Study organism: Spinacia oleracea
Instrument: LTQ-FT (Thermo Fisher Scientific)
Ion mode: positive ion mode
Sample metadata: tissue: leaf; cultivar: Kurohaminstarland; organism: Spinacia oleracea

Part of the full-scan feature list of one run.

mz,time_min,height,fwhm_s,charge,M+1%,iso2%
1004.075,32.23,1.7e5,21,2,92,-
1004.827,32.23,9.9e4,21,1,5,-
803.862,32.23,3.3e4,23,-,-,-
1004.325,32.26,1.9e5,21,1,11,-
803.662,32.26,4.7e4,21,-,-,-
803.461,32.26,3.9e4,25,-,-,-
609.282,32.30,3.3e5,1310,1,35,-
235.181,32.36,1.3e5,9,1,18,-
667.131,32.42,5.1e4,9,1,43,-
697.141,32.76,2.8e5,10,1,37,7
649.344,33.05,9.3e4,9,1,35,7
666.371,33.05,3.8e4,9,1,38,-
235.181,33.17,1.3e5,9,1,19,-
235.181,33.59,1.4e5,63,1,9,-
649.344,33.65,5.4e4,9,1,34,-
235.181,33.80,1.3e5,7,1,18,-
711.157,33.83,1.7e5,11,1,35,8
377.042,33.98,3.5e4,1716,1,10,-
681.146,34.22,9.6e4,11,1,38,8
361.092,34.22,4.6e4,11,1,18,-
1276.673,34.37,3.5e4,9,2,102,-
781.439,34.40,3.5e4,9,1,43,-
825.392,34.67,6.0e4,27,1,38,13
235.181,34.79,1.3e5,9,1,17,-
235.181,35.49,1.4e5,11,-,-,-
235.181,35.95,1.2e5,11,-,-,-
1092.320,36.08,1.4e5,12,1,16,-
1092.069,36.08,9.4e4,12,2,125,-
1092.821,36.08,8.4e4,12,1,12,-
1091.819,36.08,4.8e4,12,-,-,-
1455.424,36.08,4.7e4,12,3,192,-
694.402,36.27,3.0e5,10,1,36,7
659.366,36.27,2.0e5,10,1,37,8
1353.748,36.27,8.9e4,8,1,61,33
497.312,36.27,6.6e4,10,1,34,-
677.356,36.27,4.7e4,10,1,36,-
353.269,36.27,4.1e4,10,1,17,-
1370.775,36.27,4.0e4,10,1,70,-
677.375,36.31,1.3e6,10,1,32,6
235.181,36.31,1.5e5,92,1,15,-
